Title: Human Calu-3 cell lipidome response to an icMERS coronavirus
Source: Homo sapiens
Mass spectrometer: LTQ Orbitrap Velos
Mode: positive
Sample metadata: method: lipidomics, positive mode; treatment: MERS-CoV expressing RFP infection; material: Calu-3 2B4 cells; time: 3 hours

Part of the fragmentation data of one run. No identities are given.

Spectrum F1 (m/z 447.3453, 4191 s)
85.045 ... 27
99.032 ... 22
141.020 ... 81
148.932 ... 8
287.792 ... 2
289.094 ... 100
307.145 ... 38
429.390 ... 6
431.132 ... 3

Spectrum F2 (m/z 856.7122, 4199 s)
183.979 ... 100
499.550 ... 2
527.641 ... 2
573.567 ... 14
574.572 ... 14
575.638 ... 2
583.585 ... 3
592.666 ... 3
599.569 ... 16
600.582 ... 12
601.580 ... 14
602.606 ... 13
627.571 ... 6
628.621 ... 4
796.619 ... 4
797.722 ... 4
837.861 ... 14
838.844 ... 19

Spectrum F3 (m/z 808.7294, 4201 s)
495.678 ... 7
509.673 ... 57
521.720 ... 11
523.672 ... 51
535.707 ... 81
536.757 ... 3
537.651 ... 43
549.646 ... 62
550.458 ... 2
551.633 ... 4
563.649 ... 100
565.631 ... 2
577.643 ... 16
591.660 ... 5
791.803 ... 15

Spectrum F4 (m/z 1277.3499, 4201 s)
147.065 ... 20
149.045 ... 75
207.033 ... 25
221.085 ... 100
225.043 ... 73
239.094 ... 28
267.000 ... 28
281.051 ... 78
282.051 ... 22
285.010 ... 38
299.062 ... 62
341.019 ... 58
342.019 ... 19
344.978 ... 17
355.070 ... 66
356.070 ... 23
359.028 ... 47
415.036 ... 27

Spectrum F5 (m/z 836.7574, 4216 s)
535.622 ... 21
536.592 ... 59
537.586 ... 65
538.617 ... 22
549.622 ... 29
550.621 ... 62
551.606 ... 71
562.605 ... 61
563.612 ... 100
564.623 ... 78
565.601 ... 91
576.616 ... 23
577.636 ... 46
578.624 ... 38
579.626 ... 49
590.637 ... 22
591.635 ... 32
819.778 ... 57

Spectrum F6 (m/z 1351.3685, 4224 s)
147.066 ... 22
149.045 ... 68
207.032 ... 26
221.085 ... 96
225.043 ... 70
239.095 ... 20
266.999 ... 29
281.051 ... 100
282.053 ... 17
285.010 ... 39
299.062 ... 52
341.018 ... 75
342.019 ... 22
355.070 ... 61
356.070 ... 26
359.030 ... 47
400.988 ... 16
415.037 ... 19

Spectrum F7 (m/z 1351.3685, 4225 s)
147.066 ... 25
149.045 ... 82
207.032 ... 26
221.085 ... 100
225.043 ... 74
239.095 ... 30
266.999 ... 26
281.051 ... 90
282.052 ... 24
285.010 ... 38
299.061 ... 64
341.018 ... 65
342.018 ... 17
355.070 ... 67
356.070 ... 21
359.029 ... 51
400.984 ... 21
415.037 ... 25

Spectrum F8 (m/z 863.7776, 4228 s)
313.331 ... 46
525.535 ... 23
533.519 ... 50
551.654 ... 96
552.588 ... 25
563.540 ... 24
564.655 ... 31
565.582 ... 26
566.680 ... 24
569.528 ... 45
578.637 ... 33
589.598 ... 28
590.575 ... 45
592.696 ... 24
604.659 ... 23
607.701 ... 38
845.872 ... 63
846.821 ... 100

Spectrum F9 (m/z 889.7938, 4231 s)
313.265 ... 38
533.604 ... 21
551.547 ... 68
559.584 ... 27
577.594 ... 60
578.523 ... 14
579.669 ... 26
580.521 ... 18
589.551 ... 20
590.622 ... 19
595.735 ... 15
607.632 ... 17
615.632 ... 20
616.732 ... 15
633.769 ... 15
854.675 ... 16
871.863 ... 45
872.901 ... 100

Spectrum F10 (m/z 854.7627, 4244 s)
510.583 ... 9
570.574 ... 12
571.572 ... 27
572.555 ... 63
573.591 ... 53
574.612 ... 23
575.568 ... 18
576.578 ... 10
577.675 ... 11
597.618 ... 35
598.617 ... 100
599.612 ... 92
600.619 ... 47
601.611 ... 39
626.626 ... 16
627.637 ... 15
837.839 ... 15
838.756 ... 9

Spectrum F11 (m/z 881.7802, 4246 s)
313.237 ... 6
551.575 ... 12
576.693 ... 9
577.676 ... 7
579.562 ... 7
596.600 ... 7
597.599 ... 51
598.603 ... 100
599.594 ... 72
600.608 ... 54
601.598 ... 30
623.585 ... 21
624.587 ... 71
625.602 ... 62
626.583 ... 29
627.588 ... 16
822.723 ... 14
863.953 ... 8

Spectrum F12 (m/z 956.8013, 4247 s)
599.569 ... 5
609.591 ... 34
611.619 ... 100
613.635 ... 5
625.613 ... 19
626.591 ... 13
651.610 ... 6
671.576 ... 7
672.615 ... 4
673.612 ... 46
674.617 ... 20
675.712 ... 8
697.628 ... 9
699.602 ... 45
700.651 ... 5
938.041 ... 5
939.213 ... 12
939.902 ... 66

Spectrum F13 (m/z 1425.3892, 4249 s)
147.066 ... 19
149.045 ... 68
207.032 ... 26
221.085 ... 100
225.043 ... 82
239.094 ... 24
267.000 ... 24
281.052 ... 85
282.052 ... 19
285.010 ... 45
299.062 ... 61
341.018 ... 72
342.019 ... 24
355.070 ... 57
356.071 ... 20
359.028 ... 46
400.984 ... 20
415.035 ... 17

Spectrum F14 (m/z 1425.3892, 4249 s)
147.066 ... 23
149.045 ... 74
207.033 ... 30
221.085 ... 100
225.043 ... 79
239.095 ... 30
266.999 ... 28
281.051 ... 93
282.051 ... 18
285.010 ... 39
299.061 ... 67
341.018 ... 73
355.070 ... 65
356.071 ... 18
359.029 ... 47
360.029 ... 19
400.984 ... 27
415.039 ... 23

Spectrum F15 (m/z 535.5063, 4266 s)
121.001 ... 16
123.042 ... 14
127.086 ... 14
135.017 ... 16
137.138 ... 14
141.119 ... 16
155.122 ... 14
219.168 ... 12
225.211 ... 26
237.260 ... 25
263.239 ... 23
279.324 ... 15
281.190 ... 62
295.253 ... 23
307.354 ... 55
461.484 ... 27
481.536 ... 100
517.507 ... 65

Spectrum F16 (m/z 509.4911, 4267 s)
98.988 ... 4
113.118 ... 3
127.027 ... 5
137.134 ... 3
141.067 ... 4
155.113 ... 6
169.175 ... 4
183.224 ... 3
225.204 ... 11
269.229 ... 7
281.270 ... 23
449.474 ... 3
451.048 ... 95
452.004 ... 18
454.665 ... 6
473.200 ... 3
491.156 ... 100
492.301 ... 14

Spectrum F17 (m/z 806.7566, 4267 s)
95.085 ... 5
103.116 ... 2
109.101 ... 3
121.101 ... 3
125.000 ... 6
134.974 ... 2
142.123 ... 4
184.073 ... 100
185.077 ... 12
186.078 ... 3
267.268 ... 8
268.271 ... 6
296.331 ... 4
555.732 ... 2
798.552 ... 2

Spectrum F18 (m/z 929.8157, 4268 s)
578.620 ... 8
579.605 ... 13
580.630 ... 12
581.645 ... 8
582.642 ... 5
601.610 ... 6
606.654 ... 6
607.646 ... 7
627.627 ... 9
628.642 ... 11
629.630 ... 13
630.634 ... 7
645.566 ... 6
654.701 ... 6
655.696 ... 16
656.676 ... 15
673.615 ... 6
912.815 ... 100

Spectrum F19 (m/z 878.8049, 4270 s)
550.743 ... 2
576.907 ... 2
577.736 ... 31
578.701 ... 100
579.654 ... 95
603.752 ... 11
604.696 ... 39
605.669 ... 43
861.098 ... 4
861.930 ... 23

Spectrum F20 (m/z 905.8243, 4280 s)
577.637 ... 2
578.702 ... 2
601.671 ... 3
603.699 ... 12
604.675 ... 53
605.653 ... 100
606.626 ... 75
607.548 ... 2
621.581 ... 4
649.597 ... 4
887.979 ... 5
888.880 ... 30

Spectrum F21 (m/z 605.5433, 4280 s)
135.043 ... 11
149.090 ... 8
151.111 ... 6
247.273 ... 23
248.260 ... 16
265.274 ... 100
266.257 ... 76
267.277 ... 14
293.321 ... 6
321.314 ... 20
322.316 ... 21
323.313 ... 6
339.321 ... 14
340.333 ... 16
341.355 ... 7
530.618 ... 22
531.612 ... 9
548.623 ... 6

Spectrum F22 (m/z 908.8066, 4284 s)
563.633 ... 43
597.606 ... 3
599.590 ... 3
603.676 ... 7
604.647 ... 4
609.652 ... 5
623.653 ... 5
625.632 ... 100
626.613 ... 43
627.636 ... 6
651.648 ... 10
652.652 ... 2
653.662 ... 2
891.849 ... 22

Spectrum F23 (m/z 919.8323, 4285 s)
311.275 ... 17
575.653 ... 21
577.621 ... 100
589.724 ... 17
590.743 ... 41
591.656 ... 26
603.646 ... 44
635.657 ... 27
636.703 ... 27
637.682 ... 35
649.606 ... 30
663.596 ... 31
859.765 ... 33
861.337 ... 18
863.834 ... 33
900.956 ... 34
901.982 ... 62
903.029 ... 26

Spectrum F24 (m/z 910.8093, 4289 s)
90.994 ... 6
103.962 ... 6
184.073 ... 100
229.197 ... 6
313.250 ... 8
393.336 ... 7
517.660 ... 7
604.547 ... 14
605.541 ... 12
625.510 ... 9
626.520 ... 12
627.528 ... 21
628.532 ... 18
648.427 ... 6
648.863 ... 8
786.344 ... 7
838.352 ... 8
892.006 ... 6

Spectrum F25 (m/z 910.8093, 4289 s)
312.316 ... 6
563.662 ... 40
564.669 ... 100
565.664 ... 94
579.727 ... 6
610.663 ... 13
611.709 ... 17
624.628 ... 8
625.646 ... 24
626.638 ... 41
627.669 ... 51
628.633 ... 16
629.601 ... 7
651.627 ... 11
652.660 ... 26
653.753 ... 39
892.973 ... 14
893.926 ... 93

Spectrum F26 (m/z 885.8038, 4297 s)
289.274 ... 3
313.322 ... 3
536.671 ... 3
537.679 ... 27
538.663 ... 40
564.672 ... 4
579.666 ... 6
601.663 ... 18
603.697 ... 7
611.668 ... 9
612.672 ... 21
625.674 ... 4
626.664 ... 8
627.670 ... 3
628.693 ... 5
629.688 ... 12
867.923 ... 21
868.921 ... 100

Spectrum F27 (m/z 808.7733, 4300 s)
95.085 ... 5
100.967 ... 4
111.116 ... 3
146.982 ... 7
157.118 ... 4
166.043 ... 4
176.923 ... 4
184.073 ... 100
216.055 ... 3
258.736 ... 4
535.471 ... 11
537.490 ... 12
549.494 ... 7
563.493 ... 4
603.537 ... 5
625.517 ... 8
689.398 ... 4
712.910 ... 4

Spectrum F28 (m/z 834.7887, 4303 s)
125.000 ... 2
184.073 ... 100
185.077 ... 15
186.078 ... 5
535.471 ... 2
563.507 ... 4

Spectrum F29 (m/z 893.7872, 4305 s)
313.275 ... 16
563.617 ... 100
578.632 ... 5
579.646 ... 7
591.634 ... 9
592.612 ... 15
593.635 ... 18
594.638 ... 11
605.643 ... 6
606.632 ... 7
607.636 ... 6
611.633 ... 46
619.653 ... 6
637.585 ... 9
651.598 ... 25
653.622 ... 16
875.866 ... 11
876.917 ... 6

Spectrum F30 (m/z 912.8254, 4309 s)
315.253 ... 6
563.624 ... 12
564.624 ... 32
565.591 ... 28
579.631 ... 8
580.694 ... 6
611.622 ... 3
612.604 ... 13
613.606 ... 16
627.601 ... 10
628.612 ... 8
652.689 ... 5
653.597 ... 7
655.654 ... 8
656.632 ... 5
893.855 ... 4
895.019 ... 15
895.865 ... 100

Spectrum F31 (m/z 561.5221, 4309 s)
120.998 ... 11
123.113 ... 10
135.041 ... 17
137.049 ... 8
149.054 ... 15
163.085 ... 12
165.040 ... 9
177.198 ... 13
179.158 ... 6
191.115 ... 13
205.181 ... 10
219.237 ... 8
233.111 ... 7
289.287 ... 44
295.293 ... 10
305.350 ... 8
307.296 ... 100
543.552 ... 24

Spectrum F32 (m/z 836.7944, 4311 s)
523.652 ... 7
535.610 ... 9
536.577 ... 14
537.564 ... 53
538.666 ... 9
549.620 ... 16
550.680 ... 6
551.582 ... 26
561.818 ... 9
562.674 ... 27
563.598 ... 100
564.607 ... 23
565.616 ... 47
577.575 ... 34
590.839 ... 6
591.687 ... 18
818.756 ... 15
819.879 ... 48

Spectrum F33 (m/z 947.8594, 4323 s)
577.787 ... 19
579.583 ... 14
603.612 ... 59
605.774 ... 100
617.724 ... 12
618.744 ... 11
627.835 ... 17
631.723 ... 17
648.763 ... 14
663.684 ... 24
664.608 ... 16
665.803 ... 15
677.674 ... 11
887.820 ... 53
889.903 ... 13
929.288 ... 15
929.979 ... 49
930.922 ... 40

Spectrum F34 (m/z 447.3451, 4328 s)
83.056 ... 2
85.092 ... 27
99.088 ... 22
141.088 ... 86
148.968 ... 10
166.967 ... 2
289.157 ... 100
307.237 ... 36
429.442 ... 6
431.288 ... 2

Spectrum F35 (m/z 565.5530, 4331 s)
112.990 ... 21
127.010 ... 23
141.034 ... 33
155.047 ... 36
169.078 ... 44
183.166 ... 28
225.174 ... 34
239.198 ... 38
253.233 ... 41
263.295 ... 28
281.271 ... 100
291.297 ... 24
297.316 ... 40
308.345 ... 19
309.309 ... 80
325.293 ... 32
547.515 ... 62
548.488 ... 27

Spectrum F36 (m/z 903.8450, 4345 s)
575.720 ... 3
576.607 ... 3
578.690 ... 3
579.627 ... 4
580.609 ... 3
601.735 ... 3
602.587 ... 9
603.613 ... 48
604.626 ... 100
605.759 ... 5
606.721 ... 6
618.687 ... 2
630.699 ... 7
709.147 ... 2
710.020 ... 2
869.018 ... 4
886.006 ... 10
886.983 ... 30

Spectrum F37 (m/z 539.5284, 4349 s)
99.100 ... 7
127.033 ... 8
141.134 ... 10
155.120 ... 10
156.134 ... 8
226.208 ... 13
263.227 ... 7
264.322 ... 13
281.229 ... 25
282.278 ... 28
283.295 ... 10
297.318 ... 10
298.270 ... 12
300.334 ... 92
301.343 ... 100
339.419 ... 7
521.414 ... 16
522.193 ... 7

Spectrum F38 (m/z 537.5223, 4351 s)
99.036 ... 13
113.139 ... 8
127.081 ... 13
137.073 ... 7
141.138 ... 19
151.121 ... 5
155.038 ... 25
165.070 ... 6
169.080 ... 17
183.205 ... 12
225.146 ... 49
239.229 ... 14
253.319 ... 6
263.262 ... 28
281.167 ... 100
297.273 ... 38
309.359 ... 9
520.281 ... 10

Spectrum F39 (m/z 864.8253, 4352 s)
551.677 ... 7
563.600 ... 39
564.627 ... 65
565.624 ... 89
566.753 ... 5
567.711 ... 5
577.622 ... 28
578.638 ... 9
579.660 ... 17
589.649 ... 14
590.651 ... 49
591.633 ... 100
592.680 ... 12
593.625 ... 14
604.702 ... 4
605.754 ... 12
846.737 ... 12
847.910 ... 93

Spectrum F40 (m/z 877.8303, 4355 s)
550.637 ... 2
575.547 ... 3
576.607 ... 7
577.624 ... 55
578.617 ... 100
580.700 ... 3
603.644 ... 21
604.643 ... 47
605.635 ... 3
606.651 ... 6
859.799 ... 3
860.901 ... 20

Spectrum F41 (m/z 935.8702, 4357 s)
578.659 ... 26
579.648 ... 35
580.723 ... 18
604.701 ... 17
605.673 ... 39
606.683 ... 60
607.692 ... 71
608.701 ... 39
632.728 ... 31
633.728 ... 67
634.722 ... 97
635.716 ... 100
636.710 ... 66
660.777 ... 19
661.757 ... 34
662.745 ... 32
917.975 ... 20
918.993 ... 48

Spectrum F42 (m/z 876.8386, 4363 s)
549.564 ... 3
563.663 ... 4
575.593 ... 7
577.575 ... 100
579.594 ... 3
591.628 ... 3
603.599 ... 48
605.639 ... 6
859.829 ... 19

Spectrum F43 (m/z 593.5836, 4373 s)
155.046 ... 15
169.053 ... 14
183.062 ... 18
197.099 ... 13
239.222 ... 15
253.256 ... 30
267.280 ... 17
281.320 ... 30
291.303 ... 19
308.347 ... 14
309.382 ... 83
325.272 ... 23
337.350 ... 32
533.436 ... 19
535.119 ... 16
575.476 ... 100
576.601 ... 24
585.162 ... 36

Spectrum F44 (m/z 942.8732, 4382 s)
589.622 ... 3
593.705 ... 11
594.701 ... 30
595.681 ... 26
620.733 ... 3
621.703 ... 2
627.640 ... 2
640.656 ... 6
641.686 ... 9
643.712 ... 6
654.789 ... 3
655.665 ... 3
657.806 ... 3
668.699 ... 5
669.710 ... 8
924.296 ... 3
925.252 ... 10
925.963 ... 100

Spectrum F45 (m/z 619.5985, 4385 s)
134.990 ... 14
151.133 ... 11
205.105 ... 11
265.224 ... 11
281.281 ... 19
307.273 ... 20
308.325 ... 11
309.381 ... 12
317.335 ... 13
318.380 ... 13
335.337 ... 18
336.375 ... 22
352.425 ... 11
363.360 ... 100
364.379 ... 16
373.423 ... 20
391.451 ... 38
601.633 ... 31

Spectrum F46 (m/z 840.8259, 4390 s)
539.500 ... 6
559.506 ... 13
566.732 ... 20
567.655 ... 34
571.411 ... 12
585.639 ... 10
588.772 ... 11
655.727 ... 7
768.917 ... 7
780.790 ... 16
781.758 ... 14
782.775 ... 18
804.768 ... 16
805.581 ... 7
809.052 ... 7
822.801 ... 100
823.787 ... 64
824.720 ... 8

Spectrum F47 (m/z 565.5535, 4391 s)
113.117 ... 13
127.041 ... 31
141.103 ... 35
155.088 ... 35
169.158 ... 35
183.125 ... 36
197.142 ... 32
211.219 ... 13
225.185 ... 16
239.243 ... 29
253.198 ... 59
267.281 ... 13
281.128 ... 31
291.273 ... 53
297.293 ... 50
309.296 ... 100
325.380 ... 15
547.529 ... 28

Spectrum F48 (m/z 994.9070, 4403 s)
312.297 ... 2
313.190 ... 3
611.686 ... 4
625.654 ... 3
626.664 ... 7
627.664 ... 5
639.736 ... 3
645.794 ... 15
647.707 ... 33
648.739 ... 41
649.759 ... 39
693.714 ... 3
695.786 ... 6
721.726 ... 8
736.793 ... 3
737.876 ... 4
976.947 ... 18
977.953 ... 100

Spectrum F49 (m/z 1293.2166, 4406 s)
708.923 ... 8
846.542 ... 6
965.930 ... 6
1039.396 ... 8
1041.948 ... 13
1104.120 ... 10
1151.800 ... 8
1175.441 ... 6
1205.327 ... 9
1219.285 ... 6
1231.496 ... 7
1233.386 ... 23
1235.356 ... 7
1239.414 ... 6
1257.358 ... 13
1274.364 ... 17
1275.329 ... 100
1276.354 ... 28

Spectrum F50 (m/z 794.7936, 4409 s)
325.360 ... 20
339.374 ... 11
353.394 ... 69
367.426 ... 22
381.439 ... 58
395.467 ... 23
409.475 ... 47
423.501 ... 52
437.514 ... 30
451.520 ... 87
465.551 ... 30
479.573 ... 100
493.576 ... 18
507.603 ... 35
521.670 ... 6
535.641 ... 5
776.805 ... 3
777.668 ... 3

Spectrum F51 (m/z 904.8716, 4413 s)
577.610 ... 24
579.649 ... 3
603.665 ... 49
604.725 ... 6
605.661 ... 100
607.694 ... 3
621.725 ... 4
622.784 ... 3
631.671 ... 19
633.741 ... 2
646.792 ... 2
647.741 ... 5
648.730 ... 5
886.809 ... 3
887.919 ... 18

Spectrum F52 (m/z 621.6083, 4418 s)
141.083 ... 18
155.165 ... 18
169.123 ... 15
183.097 ... 18
197.182 ... 21
225.109 ... 14
281.320 ... 23
282.313 ... 18
309.365 ... 19
337.375 ... 24
345.424 ... 31
346.412 ... 56
363.416 ... 57
364.419 ... 100
374.453 ... 32
392.448 ... 50
393.433 ... 14
603.582 ... 19

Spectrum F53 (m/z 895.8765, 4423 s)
550.807 ... 8
565.624 ... 12
566.644 ... 11
593.676 ... 9
594.693 ... 22
595.708 ... 17
596.789 ... 13
620.737 ... 22
621.755 ... 49
622.683 ... 43
649.777 ... 9
650.744 ... 15
811.790 ... 8
835.762 ... 10
836.589 ... 11
839.936 ... 8
877.891 ... 100
878.828 ... 64

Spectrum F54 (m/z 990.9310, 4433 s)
576.642 ... 7
577.660 ... 8
578.665 ... 6
603.683 ... 17
604.694 ... 50
605.674 ... 44
606.719 ... 8
607.705 ... 6
688.810 ... 11
689.831 ... 33
690.806 ... 76
691.773 ... 100
692.822 ... 7
693.811 ... 8
716.805 ... 6
717.811 ... 10
719.800 ... 7
974.054 ... 24

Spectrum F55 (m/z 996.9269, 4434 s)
613.731 ... 4
627.654 ... 6
629.657 ... 5
647.819 ... 38
649.783 ... 6
650.723 ... 24
651.724 ... 25
695.780 ... 6
697.817 ... 5
711.860 ... 6
713.875 ... 5
723.845 ... 17
739.837 ... 6
911.944 ... 13
937.003 ... 5
938.967 ... 10
979.051 ... 28
980.025 ... 100

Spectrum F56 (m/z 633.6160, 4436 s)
137.106 ... 9
197.153 ... 10
225.215 ... 9
265.309 ... 13
293.298 ... 12
321.315 ... 12
337.370 ... 11
349.408 ... 12
351.353 ... 11
359.389 ... 42
373.451 ... 18
377.461 ... 100
391.418 ... 25
405.415 ... 12
559.429 ... 11
573.492 ... 15
615.616 ... 77
616.567 ... 12

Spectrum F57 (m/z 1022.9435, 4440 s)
611.732 ... 4
639.695 ... 5
653.689 ... 3
655.693 ... 4
673.819 ... 5
675.783 ... 59
676.754 ... 4
677.813 ... 4
721.862 ... 8
723.806 ... 4
735.756 ... 6
749.711 ... 3
937.965 ... 2
1004.938 ... 11
1005.997 ... 100

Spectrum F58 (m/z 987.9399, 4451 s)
603.686 ... 31
604.660 ... 63
606.718 ... 12
632.808 ... 12
659.712 ... 13
660.662 ... 11
685.737 ... 13
686.686 ... 25
687.831 ... 47
688.731 ... 100
690.717 ... 14
714.646 ... 13
914.033 ... 14
927.952 ... 19
952.227 ... 15
969.436 ... 11
970.160 ... 76
970.960 ... 75

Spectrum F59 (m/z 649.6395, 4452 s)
155.096 ... 10
169.053 ... 10
183.146 ... 10
197.170 ... 12
239.232 ... 12
297.259 ... 15
337.405 ... 11
364.407 ... 10
366.436 ... 11
373.462 ... 26
374.420 ... 62
375.423 ... 43
391.470 ... 54
392.443 ... 100
393.408 ... 68
589.503 ... 10
593.501 ... 18
631.631 ... 41

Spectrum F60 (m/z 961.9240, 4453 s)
577.656 ... 38
578.631 ... 53
604.684 ... 13
605.670 ... 12
606.633 ... 27
634.729 ... 14
659.803 ... 13
660.655 ... 25
661.731 ... 50
662.695 ... 100
673.743 ... 15
674.740 ... 33
687.758 ... 34
688.835 ... 61
690.775 ... 13
927.044 ... 17
944.088 ... 30
944.973 ... 88

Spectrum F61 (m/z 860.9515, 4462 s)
169.209 ... 2
183.990 ... 18
184.992 ... 4
197.198 ... 3
370.423 ... 6
385.440 ... 2
504.448 ... 2
561.673 ... 3
563.670 ... 5
589.714 ... 3
604.555 ... 4
799.941 ... 2
800.819 ... 6
801.663 ... 6
841.858 ... 4
842.866 ... 24
843.870 ... 100
844.625 ... 4

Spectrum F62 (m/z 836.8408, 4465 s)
98.906 ... 3
109.101 ... 5
121.061 ... 3
184.074 ... 100
208.083 ... 4
226.220 ... 3
231.844 ... 4
232.975 ... 3
308.054 ... 3
511.119 ... 4
537.486 ... 9
563.502 ... 11
577.513 ... 7
619.184 ... 3
653.610 ... 9
793.899 ... 4

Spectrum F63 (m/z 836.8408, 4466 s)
339.300 ... 31
353.312 ... 12
367.351 ... 58
381.377 ... 14
395.385 ... 40
423.440 ... 48
451.482 ... 61
479.509 ... 87
507.523 ... 100
521.550 ... 21
535.564 ... 48
537.551 ... 11
549.533 ... 13
563.506 ... 23
565.517 ... 12
777.653 ... 10
818.728 ... 11
819.817 ... 10

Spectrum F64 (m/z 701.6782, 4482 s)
177.141 ... 6
205.155 ... 7
219.189 ... 9
233.267 ... 10
247.313 ... 8
275.277 ... 9
289.362 ... 10
293.354 ... 7
323.372 ... 6
351.405 ... 9
363.447 ... 7
373.427 ... 42
391.468 ... 93
401.479 ... 55
419.485 ... 100
641.561 ... 9
683.788 ... 36
684.725 ... 11

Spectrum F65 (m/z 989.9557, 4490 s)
577.645 ... 18
578.809 ... 16
603.750 ... 18
604.710 ... 36
605.768 ... 14
606.775 ... 38
687.735 ... 20
688.837 ... 28
689.877 ... 32
690.808 ... 100
715.872 ... 10
716.834 ... 24
929.940 ... 13
930.837 ... 9
955.066 ... 9
968.283 ... 8
972.089 ... 28
973.056 ... 45

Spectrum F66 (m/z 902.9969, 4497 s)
579.618 ... 5
590.755 ... 8
591.811 ... 4
601.565 ... 6
603.601 ... 100
605.608 ... 5
629.603 ... 5
646.857 ... 5
709.027 ... 3
843.590 ... 9
867.872 ... 3
885.039 ... 40
885.987 ... 77

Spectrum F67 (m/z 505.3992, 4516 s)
283.049 ... 4
347.304 ... 5
379.326 ... 4
407.450 ... 4
417.328 ... 7
429.407 ... 5
443.510 ... 6
445.409 ... 18
446.237 ... 9
447.349 ... 17
459.502 ... 5
461.542 ... 6
463.331 ... 4
469.458 ... 11
487.466 ... 100
488.482 ... 21
496.688 ... 20
497.406 ... 4

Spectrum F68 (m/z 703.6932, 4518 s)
184.022 ... 100
267.187 ... 10
307.333 ... 9
335.308 ... 30
339.350 ... 21
340.406 ... 13
363.738 ... 15
364.435 ... 48
365.293 ... 61
373.441 ... 27
375.459 ... 10
391.481 ... 43
419.490 ... 20
605.754 ... 14
615.514 ... 10
643.781 ... 22
685.627 ... 87
686.659 ... 31

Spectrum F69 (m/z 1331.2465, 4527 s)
327.316 ... 5
409.455 ... 7
463.675 ... 5
577.692 ... 4
681.847 ... 5
781.960 ... 7
858.124 ... 6
886.120 ... 7
954.125 ... 5
1022.039 ... 8
1090.153 ... 5
1122.199 ... 7
1144.396 ... 4
1158.289 ... 11
1218.442 ... 5
1232.393 ... 5
1312.807 ... 8
1314.226 ... 100

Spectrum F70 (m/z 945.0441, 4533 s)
197.202 ... 3
309.355 ... 3
603.662 ... 3
649.820 ... 4
673.702 ... 2
715.897 ... 3
782.643 ... 21
783.725 ... 13
857.084 ... 3
860.752 ... 3
884.760 ... 13
885.905 ... 5
900.725 ... 4
909.119 ... 6
926.024 ... 6
927.105 ... 44
928.075 ... 100
945.031 ... 58

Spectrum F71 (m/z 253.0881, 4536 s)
59.050 ... 12
109.138 ... 3
123.053 ... 6
137.052 ... 3
138.108 ... 10
151.037 ... 7
153.127 ... 2
168.975 ... 8
179.173 ... 3
181.073 ... 2
193.086 ... 45
195.014 ... 24
196.141 ... 17
207.224 ... 6
210.969 ... 100
225.196 ... 3
235.165 ... 84
236.263 ... 12

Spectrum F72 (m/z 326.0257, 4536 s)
222.994 ... 5
223.979 ... 7
224.979 ... 33
248.974 ... 3
265.005 ... 2
266.006 ... 40
266.990 ... 100

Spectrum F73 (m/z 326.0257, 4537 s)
181.126 ... 9
183.140 ... 6
193.165 ... 6
251.190 ... 7
263.176 ... 11
266.009 ... 100
267.027 ... 45
268.133 ... 10
280.302 ... 7
281.287 ... 7
283.311 ... 8
284.265 ... 8
289.354 ... 9
290.245 ... 6
298.299 ... 6
307.296 ... 46
308.226 ... 78
309.236 ... 20

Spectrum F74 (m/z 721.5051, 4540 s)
183.969 ... 83
185.035 ... 12
272.241 ... 27
301.335 ... 12
338.381 ... 17
479.417 ... 14
580.641 ... 14
597.644 ... 20
633.207 ... 13
645.460 ... 15
647.562 ... 17
661.510 ... 46
662.923 ... 15
663.605 ... 24
676.908 ... 15
702.790 ... 39
703.643 ... 100
704.618 ... 42
